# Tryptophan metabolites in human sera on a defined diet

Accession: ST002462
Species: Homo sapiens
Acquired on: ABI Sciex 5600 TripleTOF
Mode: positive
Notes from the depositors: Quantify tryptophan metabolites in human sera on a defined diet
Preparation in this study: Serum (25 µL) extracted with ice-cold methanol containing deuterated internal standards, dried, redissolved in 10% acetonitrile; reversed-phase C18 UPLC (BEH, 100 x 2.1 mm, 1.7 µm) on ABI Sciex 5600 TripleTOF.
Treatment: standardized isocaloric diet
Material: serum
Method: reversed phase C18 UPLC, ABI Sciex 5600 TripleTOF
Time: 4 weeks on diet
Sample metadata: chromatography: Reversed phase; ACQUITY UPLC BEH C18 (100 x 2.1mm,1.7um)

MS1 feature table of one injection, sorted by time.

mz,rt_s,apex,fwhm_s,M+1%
166.101,269,7.4e1,18,-
70.069,269,2.9e1,34,-
182.133,272,6.9e2,9,-
142.135,272,4.1e2,14,-
125.107,272,2.8e2,14,-
143.119,272,1.3e2,7,-
221.177,272,8.1e1,11,-
85.947,272,8.0e1,28,-
115.096,272,6.8e1,28,-
135.056,272,4.7e1,23,-
142.103,274,9.4e1,14,-
140.001,274,8.6e1,34,-
247.920,274,5.0e1,34,-
133.041,274,3.9e1,25,-
158.132,276,7.8e2,11,-
95.093,276,7.3e2,7,-
213.133,276,7.0e2,21,-
141.104,276,5.7e2,9,-
137.109,276,4.2e2,21,-
155.120,276,4.0e2,16,-
119.097,276,3.3e2,9,-
198.130,276,2.7e2,7,-
372.146,276,2.5e2,18,-
369.392,276,2.3e2,18,-
214.136,276,2.2e2,14,-
371.354,276,1.9e2,21,-
185.138,276,1.9e2,11,-
109.110,276,1.8e2,16,-
341.131,276,1.8e2,25,-
381.321,276,1.6e2,18,-
150.141,276,1.1e2,21,-
195.140,276,1.1e2,32,-
159.130,276,1.1e2,16,-
224.091,276,8.4e1,34,-
125.996,276,7.7e1,53,-
202.165,276,7.5e1,21,-
223.931,276,6.6e1,28,-
138.992,276,6.2e1,39,-
147.093,276,5.9e1,14,-
121.075,276,5.3e1,14,-
